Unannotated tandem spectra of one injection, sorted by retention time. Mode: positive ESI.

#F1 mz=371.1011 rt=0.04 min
```text
285.010 : 100
114.074 : 86
355.070 : 65
308.026 : 27
268.979 : 21
286.010 : 12
326.036 : 11
356.071 : 11
303.020 : 11
299.062 : 5
310.005 : 5
309.026 : 3
115.077 : 3
339.039 : 2
115.073 : 2
286.989 : 2
```

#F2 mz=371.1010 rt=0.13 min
```text
285.010 : 100
114.073 : 91
355.070 : 62
308.026 : 25
268.978 : 22
356.071 : 12
286.010 : 12
326.036 : 11
303.020 : 10
299.062 : 7
310.005 : 4
115.077 : 4
309.026 : 4
339.039 : 3
115.073 : 2
266.999 : 2
269.978 : 2
```

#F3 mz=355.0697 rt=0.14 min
```text
355.070 : 100
114.073 : 94
285.010 : 87
308.026 : 25
268.978 : 15
303.021 : 14
286.010 : 13
326.036 : 9
312.723 : 7
312.745 : 6
312.686 : 6
310.005 : 5
123.080 : 5
312.704 : 5
118.032 : 4
115.077 : 4
312.769 : 4
312.672 : 3
116.053 : 3
309.026 : 3
312.795 : 3
109.101 : 3
269.978 : 2
339.038 : 2
264.099 : 2
292.862 : 2
352.987 : 2
241.815 : 2
```

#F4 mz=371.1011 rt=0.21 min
```text
285.010 : 100
114.073 : 88
355.070 : 63
308.026 : 25
268.979 : 20
356.071 : 12
286.010 : 11
303.020 : 11
326.036 : 10
299.062 : 5
310.005 : 5
309.026 : 4
339.037 : 3
115.077 : 3
115.073 : 3
266.999 : 2
```

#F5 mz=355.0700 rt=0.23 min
```text
355.070 : 100
114.074 : 86
285.010 : 70
308.026 : 19
268.979 : 16
326.036 : 13
303.021 : 11
286.010 : 10
312.700 : 5
312.737 : 4
310.005 : 4
312.717 : 4
312.760 : 4
312.685 : 4
309.026 : 3
123.081 : 3
312.781 : 3
304.021 : 3
115.077 : 3
312.671 : 3
154.105 : 2
118.032 : 2
170.891 : 2
234.067 : 2
116.053 : 2
312.804 : 2
```

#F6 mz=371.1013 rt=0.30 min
```text
285.010 : 100
114.074 : 91
355.070 : 67
308.026 : 25
268.979 : 20
303.020 : 11
286.010 : 11
356.070 : 11
326.036 : 9
310.005 : 5
299.062 : 4
309.026 : 4
339.039 : 3
115.077 : 3
266.999 : 2
190.072 : 2
115.073 : 2
```

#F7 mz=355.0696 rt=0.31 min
```text
355.070 : 100
114.074 : 91
285.010 : 90
308.026 : 27
268.979 : 19
303.020 : 16
286.010 : 11
326.036 : 10
312.772 : 4
309.027 : 4
116.053 : 4
312.791 : 4
312.754 : 3
312.724 : 3
310.006 : 3
123.080 : 3
312.810 : 3
312.739 : 3
115.077 : 3
118.032 : 3
312.711 : 2
304.022 : 2
115.073 : 2
312.832 : 2
```

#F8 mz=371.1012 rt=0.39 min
```text
285.010 : 100
114.074 : 87
355.070 : 66
308.026 : 26
268.979 : 20
286.010 : 12
356.071 : 12
326.037 : 10
303.020 : 9
299.062 : 6
310.005 : 5
339.039 : 3
309.027 : 3
115.077 : 3
115.073 : 3
116.053 : 2
269.978 : 2
190.071 : 2
```

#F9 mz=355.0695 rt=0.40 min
```text
355.070 : 100
114.073 : 81
285.010 : 75
308.026 : 23
268.978 : 20
286.010 : 13
326.036 : 11
303.020 : 9
310.005 : 5
123.080 : 4
312.753 : 4
312.720 : 3
312.735 : 3
115.077 : 3
312.771 : 3
309.025 : 3
269.979 : 3
312.791 : 2
109.101 : 2
312.706 : 2
116.053 : 2
118.032 : 2
339.259 : 2
115.073 : 2
332.142 : 2
```

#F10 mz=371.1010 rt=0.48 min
```text
285.010 : 100
114.073 : 83
355.070 : 61
308.026 : 23
268.979 : 19
356.071 : 11
286.010 : 10
303.020 : 9
326.036 : 9
299.062 : 6
310.005 : 5
115.077 : 3
309.026 : 3
339.039 : 2
269.978 : 2
116.053 : 2
```

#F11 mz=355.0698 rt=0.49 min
```text
355.070 : 100
285.010 : 83
114.073 : 82
308.026 : 22
268.979 : 16
303.020 : 13
286.010 : 10
326.036 : 9
310.005 : 5
309.027 : 4
339.040 : 3
312.755 : 3
312.774 : 3
115.073 : 3
312.793 : 3
115.077 : 3
116.053 : 3
312.740 : 3
312.725 : 3
327.036 : 2
312.711 : 2
266.999 : 2
312.813 : 2
286.989 : 2
```

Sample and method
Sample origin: Mitsuaria sp. BK037
Acquired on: Q Exactive
Extract: methanol-water (1:1)
Method: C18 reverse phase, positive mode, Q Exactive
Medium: R2A
Material: culture supernatant
Strain: Mitsuaria sp. BK037
Project: Populus trees 153 microbial isolates
Accession: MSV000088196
